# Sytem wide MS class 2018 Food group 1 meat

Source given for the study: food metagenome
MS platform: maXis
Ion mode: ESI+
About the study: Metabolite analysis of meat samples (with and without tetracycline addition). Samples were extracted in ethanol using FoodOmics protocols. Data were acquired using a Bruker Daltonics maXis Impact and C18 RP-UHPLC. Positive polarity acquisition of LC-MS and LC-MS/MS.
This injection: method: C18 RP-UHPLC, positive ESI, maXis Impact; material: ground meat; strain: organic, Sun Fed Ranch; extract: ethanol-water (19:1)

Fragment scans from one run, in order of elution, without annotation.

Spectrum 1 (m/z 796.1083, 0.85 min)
**SHORT, <5%** 130.0662
**MEDIUM, 5-20%** 158.0598 / 176.0903 / 623.0320
**TALL, >20%** 118.0664 / 157.0763 / 175.0863 / 622.0290

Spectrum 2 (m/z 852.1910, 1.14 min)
**SHORT, <5%** 185.1662 / 213.1583 / 230.1586 / 233.1708 / 253.1510 / 275.1345 / 540.0009 / 624.0335
**MEDIUM, 5-20%** 72.0821 / 116.0714 / 132.1021 / 229.1551 / 232.1729 / 623.0359
**TALL, >20%** 231.1700 / 622.0286

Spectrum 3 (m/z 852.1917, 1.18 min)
**SHORT, <5%** 116.0708 / 185.1644 / 213.1539 / 230.1550 / 253.1523 / 540.0104
**MEDIUM, 5-20%** 72.0824 / 132.1019 / 229.1556 / 232.1735 / 623.0295
**TALL, >20%** 231.1696 / 622.0276

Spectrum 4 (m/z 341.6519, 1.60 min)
**SHORT, <5%** 91.0550
**MEDIUM, 5-20%** 104.0551 / 112.0872 / 115.0855 / 121.0847 / 133.0327 / 136.0733 / 157.1089 / 167.0931 / 171.0741 / 182.0409 / 185.1009 / 212.1033 / 226.1207 / 228.1012 / 229.1567 / 245.1247 / 288.1517 / 304.1780 / 314.1938
**TALL, >20%** 120.0803 / 287.1508

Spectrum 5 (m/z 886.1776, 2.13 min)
**MEDIUM, 5-20%** 72.0819 / 167.0888 / 263.1379 / 266.1565 / 623.0357
**TALL, >20%** 166.0870 / 265.1541 / 622.0333

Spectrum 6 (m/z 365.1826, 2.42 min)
**SHORT, <5%** 253.1364
**MEDIUM, 5-20%** 70.0665 / 86.0987 / 91.0560 / 110.0704 / 119.0497 / 120.0808 / 147.0438 / 183.1505 / 228.1156 / 235.1185 / 263.1129 / 281.1236 / 321.1205 / 338.1464 / 356.1578
**TALL, >20%** 124.0861 / 136.0757 / 227.1133

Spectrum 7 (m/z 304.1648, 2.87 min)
**SHORT, <5%** 110.0706 / 118.0666 / 129.0990 / 130.0662 / 142.0578 / 143.0715 / 147.0638 / 170.0607 / 173.1240
**MEDIUM, 5-20%** 72.0827 / 132.0826 / 144.0828 / 159.0913 / 189.0753 / 205.0951
**TALL, >20%** 146.0596 / 188.0700

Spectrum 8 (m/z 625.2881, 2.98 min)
**SHORT, <5%** 331.9541 / 351.9614 / 393.9715 / 413.9779 / 415.9722 / 455.9849 / 475.9951 / 541.0084 / 558.0174
**MEDIUM, 5-20%** 477.9890 / 540.0067
**TALL, >20%** 622.0288 / 623.0312

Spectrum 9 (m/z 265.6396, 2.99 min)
**SHORT, <5%** 83.0619 / 86.0961 / 111.0750 / 177.0142
**MEDIUM, 5-20%** 93.0457 / 103.0557 / 116.0724 / 121.0830 / 177.1002 / 212.1138 / 213.0961
**TALL, >20%** 110.0717 / 120.0812

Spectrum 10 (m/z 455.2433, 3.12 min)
**MEDIUM, 5-20%** 86.0973 / 143.1166 / 212.1144 / 295.1485 / 380.1667 / 394.2165 / 423.2118
**TALL, >20%** 72.0821 / 110.0719 / 132.1008 / 167.0923 / 195.0876 / 238.1290 / 252.1088 / 266.1248 / 323.1460 / 337.1963 / 340.1705 / 365.1927 / 422.2137 / 439.2405 / 451.2036

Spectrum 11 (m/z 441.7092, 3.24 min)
**MEDIUM, 5-20%** 72.0821 / 169.0974 / 178.0607 / 185.0547 / 195.0811 / 212.1014 / 215.1037 / 223.0821 / 230.0772 / 235.1183 / 252.0951 / 382.1880 / 389.1569 / 400.1967 / 406.1827
**TALL, >20%** 110.0716 / 167.0916 / 187.1077 / 235.0719 / 263.1376 / 264.1438 / 292.1406

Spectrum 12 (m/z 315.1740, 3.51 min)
**SHORT, <5%** 93.0472 / 102.0920 / 103.0532 / 111.0714 / 121.0831 / 130.0658 / 132.1030 / 138.0688 / 156.0789 / 167.0896 / 188.0726 / 214.1022 / 257.1393 / 279.1225
**MEDIUM, 5-20%** 72.0826 / 86.0980 / 129.0992 / 177.1039 / 195.0896
**TALL, >20%** 110.0720 / 120.0807 / 213.0989

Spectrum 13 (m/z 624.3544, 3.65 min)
**SHORT, <5%** 157.0966 / 185.0913 / 197.1280 / 331.9523 / 393.9712 / 413.9766 / 415.9717 / 455.9871 / 475.9927 / 477.9887 / 541.0076 / 558.0165
**MEDIUM, 5-20%** 540.0051
**TALL, >20%** 622.0286

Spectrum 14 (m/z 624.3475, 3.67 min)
**SHORT, <5%** 157.0973 / 185.0910 / 331.9520 / 393.9711 / 413.9762 / 415.9710 / 455.9877 / 475.9933 / 477.9876 / 541.0099 / 558.0151
**MEDIUM, 5-20%** 540.0052
**TALL, >20%** 622.0286

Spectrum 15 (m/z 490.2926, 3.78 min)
**MEDIUM, 5-20%** 84.0821 / 130.1027 / 169.1339 / 184.1089 / 186.1207 / 187.1098 / 187.1439 / 197.1284 / 209.0922 / 215.1386 / 243.1462 / 244.1289 / 330.1705 / 343.2040 / 357.2158 / 360.2346 / 471.3026 / 488.3307
**TALL, >20%** 86.0977 / 129.1014 / 175.1198 / 226.1190

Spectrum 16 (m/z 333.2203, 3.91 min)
**SHORT, <5%** 165.1205 / 167.0649 / 199.1776 / 210.1409 / 224.1571 / 238.1355 / 255.1456
**MEDIUM, 5-20%** 111.0737 / 138.0650 / 178.1331 / 190.1336 / 252.1521
**TALL, >20%** 86.0969 / 110.0716 / 157.1332 / 164.1175 / 166.0607 / 209.1389 / 223.1557 / 234.1225 / 237.1339 / 251.1498

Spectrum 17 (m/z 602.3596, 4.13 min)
**MEDIUM, 5-20%** 84.0811 / 159.0778 / 184.0739 / 200.1391 / 200.1799 / 215.1409 / 283.1383 / 464.7609 / 569.8339
**TALL, >20%** 70.0675 / 86.0978 / 129.1021 / 141.1018 / 169.0960 / 186.1232 / 199.1070 / 199.1790 / 227.1024 / 227.1741 / 256.1285 / 340.1850 / 545.8167

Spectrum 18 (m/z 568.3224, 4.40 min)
**SHORT, <5%** 70.0661 / 110.0741 / 129.1016 / 213.1093 / 251.1282 / 253.1418 / 255.1562 / 258.1083 / 297.1900 / 369.2342 / 410.1941 / 412.2076 / 492.2770 / 514.2918 / 551.3165
**MEDIUM, 5-20%** 86.0974 / 185.0763 / 532.2963 / 550.3102 / 568.3245
**TALL, >20%** 104.1083 / 184.0727

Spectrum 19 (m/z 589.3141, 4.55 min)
**SHORT, <5%** 86.1014 / 146.9856 / 240.0984 / 353.2258 / 405.2201 / 407.2367 / 530.2285 / 531.2363 / 556.3054 / 558.0132 / 574.3157 / 586.3259 / 587.3292 / 589.3083
**MEDIUM, 5-20%** 104.1062 / 410.2597 / 529.2181 / 534.2527
**TALL, >20%** 184.0734 / 409.2552 / 533.2470

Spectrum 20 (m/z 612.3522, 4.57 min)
**SHORT, <5%** 84.0808 / 124.9970 / 129.1005 / 185.0791 / 431.2406 / 436.2096 / 555.2280
**MEDIUM, 5-20%** 258.1074 / 592.3223 / 594.3382 / 595.3467 / 609.3202 / 610.3290 / 612.3574
**TALL, >20%** 104.1070 / 184.0733

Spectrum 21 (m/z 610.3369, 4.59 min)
**SHORT, <5%** 593.3220
**MEDIUM, 5-20%** 129.1045 / 185.0742 / 592.3229 / 608.3199 / 610.3409
**TALL, >20%** 104.1084 / 184.0722

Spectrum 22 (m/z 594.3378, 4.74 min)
**SHORT, <5%** 129.1042 / 146.9834 / 258.1096 / 476.2395 / 535.2455 / 558.3146 / 559.3257 / 575.3128 / 577.3369 / 578.3428
**MEDIUM, 5-20%** 124.9994 / 185.0779 / 409.2562 / 410.2605 / 534.2568 / 574.3077 / 576.3281 / 592.3216 / 594.3402
**TALL, >20%** 104.1079 / 184.0730 / 533.2499

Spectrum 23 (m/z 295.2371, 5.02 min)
**SHORT, <5%** 81.0710 / 87.0462 / 105.0720 / 110.0844 / 124.0910 / 124.9987 / 181.1699
**MEDIUM, 5-20%** 95.0847 / 123.0902 / 165.1034 / 210.2003
**TALL, >20%** 209.2004 / 295.2383

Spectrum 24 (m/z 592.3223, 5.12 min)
**SHORT, <5%** 185.0752 / 574.3195
**MEDIUM, 5-20%** 258.1110 / 396.1779 / 576.3333 / 592.3279
**TALL, >20%** 104.1076 / 184.0724

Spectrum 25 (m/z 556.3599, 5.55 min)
**SHORT, <5%** 86.0980 / 125.0008 / 375.2159 / 498.2357 / 538.3437 / 554.3540
**MEDIUM, 5-20%** 104.1083 / 185.0756 / 497.2282
**TALL, >20%** 184.0733 / 556.3551

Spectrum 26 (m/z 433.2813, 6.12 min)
**SHORT, <5%** 111.0800 / 416.2699
**MEDIUM, 5-20%** 138.0478 / 415.2697 / 433.2812
**TALL, >20%** 137.0451

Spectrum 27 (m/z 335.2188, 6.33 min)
**TALL, >20%** 335.2177

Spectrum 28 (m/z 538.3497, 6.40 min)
**SHORT, <5%** 86.0983 / 109.1027 / 164.9898 / 357.1955 / 357.2397
**MEDIUM, 5-20%** 124.9982 / 185.0755 / 336.2632 / 482.2371 / 520.3413
**TALL, >20%** 104.1071 / 146.9812 / 184.0731 / 335.2581 / 481.2345 / 538.3521

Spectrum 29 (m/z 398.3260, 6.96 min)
**MEDIUM, 5-20%** 219.2094 / 339.2483 / 352.3050 / 396.3312
**TALL, >20%** 85.0296 / 144.1020 / 398.3282

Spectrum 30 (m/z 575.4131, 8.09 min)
**SHORT, <5%** 575.4819
**TALL, >20%** 575.4121

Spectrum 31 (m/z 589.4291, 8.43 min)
**TALL, >20%** 587.5480 / 589.4297

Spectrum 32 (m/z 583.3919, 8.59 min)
**SHORT, <5%** 135.0036 / 244.9785
**TALL, >20%** 583.3928

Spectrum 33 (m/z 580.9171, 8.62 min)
**TALL, >20%** 135.0058 / 389.2514 / 505.3344

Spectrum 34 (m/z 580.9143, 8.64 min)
**TALL, >20%** 135.0015 / 505.3432

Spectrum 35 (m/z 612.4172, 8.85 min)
**TALL, >20%** 612.4159 / 612.9155

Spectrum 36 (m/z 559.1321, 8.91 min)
**SHORT, <5%** 559.4128 / 559.5220
**TALL, >20%** 559.1320

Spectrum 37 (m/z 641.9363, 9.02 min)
**MEDIUM, 5-20%** 135.0050
**TALL, >20%** 641.9386

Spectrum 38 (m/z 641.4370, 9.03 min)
**SHORT, <5%** 135.0052
**TALL, >20%** 641.4359

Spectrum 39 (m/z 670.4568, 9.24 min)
**SHORT, <5%** 135.0056 / 184.0722
**TALL, >20%** 670.4592

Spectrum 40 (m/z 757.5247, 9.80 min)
**SHORT, <5%** 86.0949 / 125.0012 / 135.0060 / 185.0789
**MEDIUM, 5-20%** 367.3194
**TALL, >20%** 184.0735 / 757.5192

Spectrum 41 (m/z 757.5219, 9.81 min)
**MEDIUM, 5-20%** 185.0761
**TALL, >20%** 184.0730 / 757.5228

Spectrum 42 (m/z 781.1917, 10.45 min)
**SHORT, <5%** 216.9226
**TALL, >20%** 781.1893

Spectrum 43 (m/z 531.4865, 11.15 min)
**SHORT, <5%** 135.0008
**MEDIUM, 5-20%** 90.9766 / 158.9629 / 226.9525
**TALL, >20%** 531.4893

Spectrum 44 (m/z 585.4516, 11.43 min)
**SHORT, <5%** 529.3839
**TALL, >20%** 585.4498

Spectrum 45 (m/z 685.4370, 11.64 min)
**TALL, >20%** 685.4350

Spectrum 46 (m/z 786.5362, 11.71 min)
**SHORT, <5%** 126.0874 / 784.1971
**MEDIUM, 5-20%** 123.0923 / 551.3217 / 663.4531 / 783.1941
**TALL, >20%** 124.0874 / 125.0815

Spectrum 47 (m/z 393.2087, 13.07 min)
**SHORT, <5%** 158.9639 / 226.9490
**MEDIUM, 5-20%** 90.9776
**TALL, >20%** 393.2092

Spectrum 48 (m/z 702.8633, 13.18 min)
**SHORT, <5%** 90.9777 / 200.9527 / 228.9514 / 280.8920 / 294.9402 / 296.8808 / 430.9084
**MEDIUM, 5-20%** 227.9529 / 291.9025 / 362.9250
**TALL, >20%** 158.9630 / 226.9510
